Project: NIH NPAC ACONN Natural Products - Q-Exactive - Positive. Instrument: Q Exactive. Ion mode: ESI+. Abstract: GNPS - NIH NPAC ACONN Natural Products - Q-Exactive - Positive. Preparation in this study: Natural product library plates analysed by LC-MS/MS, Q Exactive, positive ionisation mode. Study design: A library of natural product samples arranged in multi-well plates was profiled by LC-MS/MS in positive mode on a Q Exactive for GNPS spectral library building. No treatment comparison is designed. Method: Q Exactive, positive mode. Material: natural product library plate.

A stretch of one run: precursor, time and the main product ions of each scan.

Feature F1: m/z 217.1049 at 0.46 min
TALL	217.1048
MEDIUM	156.9750	157.0110	174.9854
SHORT	61.0111	139.0001

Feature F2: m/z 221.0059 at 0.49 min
TALL	161.0023	221.0057
MEDIUM	205.9822
SHORT	61.0111	159.0066

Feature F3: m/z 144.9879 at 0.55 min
TALL	62.0189	79.0214	114.9861
MEDIUM	123.9914	134.9197
SHORT	61.0111	63.9981	90.9477	105.9807	116.9091

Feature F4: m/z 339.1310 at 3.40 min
TALL	339.1318
MEDIUM	84.9596	180.9837	323.1022	324.1085
SHORT	162.9735	279.0168	295.1053	296.2949	309.0845

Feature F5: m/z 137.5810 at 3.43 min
TALL	135.0202
MEDIUM	55.9349	128.9507
SHORT	56.9653	88.9684	114.9709	126.0144

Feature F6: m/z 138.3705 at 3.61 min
TALL	55.9349	56.9653	128.9505
MEDIUM	72.9374	88.9683	113.9635	114.9711	116.0055	131.9745
SHORT	56.9427	61.0110	90.9475	116.9718	134.0123

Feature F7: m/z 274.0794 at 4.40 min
TALL	274.0792
MEDIUM	147.0438	148.0473	153.0181	154.0219
SHORT	119.0491	120.0523	123.0436	171.0289	172.0320

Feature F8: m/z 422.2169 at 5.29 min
TALL	257.0809
MEDIUM	189.0546	229.0848
SHORT	100.9349	101.8950	187.0393	215.0701	275.0917	290.7865

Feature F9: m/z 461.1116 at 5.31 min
TALL	301.0386	313.0378	331.0484
MEDIUM	253.0396	291.0172	319.0476	415.1074
SHORT	55.0346	152.9451	275.7167	301.0702	320.8049	331.1735	380.7144

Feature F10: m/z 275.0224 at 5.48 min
TALL	56.9653	259.9986
MEDIUM	189.0538	275.0232
SHORT	210.9492	241.9885

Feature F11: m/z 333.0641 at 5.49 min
TALL	278.0101	293.0329
MEDIUM	56.9652	259.9998	311.0433
SHORT	201.2504	241.1826	275.0222	316.0515

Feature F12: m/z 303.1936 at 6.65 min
TALL	303.1938
MEDIUM	205.1197
SHORT	69.9108	93.0702	221.2070	276.9516	285.2205
